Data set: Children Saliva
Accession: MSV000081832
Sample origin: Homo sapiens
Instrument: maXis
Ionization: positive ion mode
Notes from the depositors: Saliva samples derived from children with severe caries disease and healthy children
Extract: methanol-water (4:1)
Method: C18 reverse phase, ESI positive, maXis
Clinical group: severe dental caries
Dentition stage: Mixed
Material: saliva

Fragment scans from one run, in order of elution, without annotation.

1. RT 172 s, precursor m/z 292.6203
106.065 | 51
116.067 | 11
123.023 | 24
123.112 | 19
135.098 | 17
136.007 | 18
160.042 | 100
162.038 | 6
191.091 | 21
192.112 | 10
208.096 | 18
211.826 | 16
228.061 | 5
245.160 | 11
246.173 | 8
252.907 | 10
275.256 | 18

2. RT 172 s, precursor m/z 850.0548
83.020 | 11
212.164 | 8
226.098 | 6
228.126 | 9
251.937 | 9
319.934 | 7
431.948 | 10
492.192 | 8
595.998 | 7
660.286 | 9
676.989 | 8
718.640 | 13
724.076 | 10
786.767 | 8
808.004 | 100
808.133 | 8
808.999 | 14
850.055 | 34

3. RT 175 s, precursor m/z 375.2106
163.070 | 76
165.090 | 39
177.091 | 15
178.089 | 14
195.098 | 54
196.093 | 25
207.101 | 32
207.134 | 17
235.108 | 26
267.129 | 100
268.136 | 15
285.135 | 43
311.156 | 41
314.110 | 16
314.157 | 41
343.184 | 96
361.166 | 14
361.198 | 18

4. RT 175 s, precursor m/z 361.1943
86.096 | 34
139.047 | 38
160.045 | 46
163.075 | 27
177.081 | 40
206.077 | 51
207.100 | 42
209.976 | 57
267.134 | 30
268.133 | 42
277.139 | 45
284.914 | 26
288.928 | 30
299.157 | 100
300.124 | 39
316.974 | 33
321.793 | 44
332.062 | 30

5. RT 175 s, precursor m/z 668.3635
195.090 | 12
201.123 | 13
203.064 | 20
212.105 | 15
229.156 | 27
267.947 | 12
281.084 | 15
353.139 | 10
370.988 | 13
373.971 | 13
374.022 | 12
397.187 | 13
423.181 | 14
551.440 | 10
622.029 | 100
623.025 | 30
627.665 | 13
668.368 | 12

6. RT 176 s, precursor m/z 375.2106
163.072 | 74
165.086 | 43
177.092 | 26
195.095 | 34
207.099 | 42
209.115 | 13
235.104 | 15
238.108 | 15
239.124 | 15
239.151 | 14
250.115 | 14
267.132 | 100
271.145 | 16
283.154 | 24
285.146 | 29
314.156 | 13
343.185 | 56
361.193 | 25

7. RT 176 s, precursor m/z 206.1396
125.995 | 9
128.951 | 8
170.114 | 14
170.130 | 9
181.940 | 10
186.955 | 15
188.117 | 10
189.979 | 8
204.128 | 9
206.140 | 100

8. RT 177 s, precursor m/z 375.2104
163.071 | 38
165.087 | 23
177.087 | 26
192.106 | 6
195.100 | 39
207.098 | 22
239.123 | 22
267.130 | 100
271.152 | 9
282.125 | 11
283.149 | 20
284.161 | 7
285.140 | 27
311.159 | 36
314.157 | 20
343.183 | 77
344.183 | 16
361.197 | 43

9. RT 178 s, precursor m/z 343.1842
128.988 | 21
163.071 | 52
165.082 | 20
169.105 | 20
177.085 | 53
195.098 | 82
196.101 | 22
206.074 | 18
206.960 | 19
207.099 | 41
208.107 | 30
229.153 | 24
239.123 | 28
255.147 | 21
267.131 | 100
283.145 | 30
285.147 | 38
314.156 | 41

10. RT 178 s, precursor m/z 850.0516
210.919 | 16
212.033 | 20
234.014 | 24
239.081 | 15
291.936 | 16
337.936 | 17
391.934 | 14
409.955 | 20
452.111 | 15
473.098 | 18
543.957 | 16
563.967 | 26
671.738 | 14
675.972 | 38
677.997 | 22
750.171 | 20
808.003 | 100
850.047 | 44

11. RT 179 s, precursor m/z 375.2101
163.073 | 100
165.085 | 28
177.085 | 46
195.097 | 45
206.077 | 24
207.094 | 42
212.106 | 17
239.121 | 47
250.116 | 19
267.133 | 28
268.126 | 20
283.152 | 23
299.119 | 17
311.153 | 23
316.172 | 17
343.185 | 71
344.185 | 29
361.209 | 29

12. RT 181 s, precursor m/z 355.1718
170.077 | 14
195.005 | 13
201.857 | 12
213.931 | 19
215.862 | 7
217.140 | 18
217.242 | 3
263.126 | 15
293.134 | 100
294.148 | 6
295.183 | 4
326.157 | 13
341.843 | 5
344.411 | 4
355.174 | 87
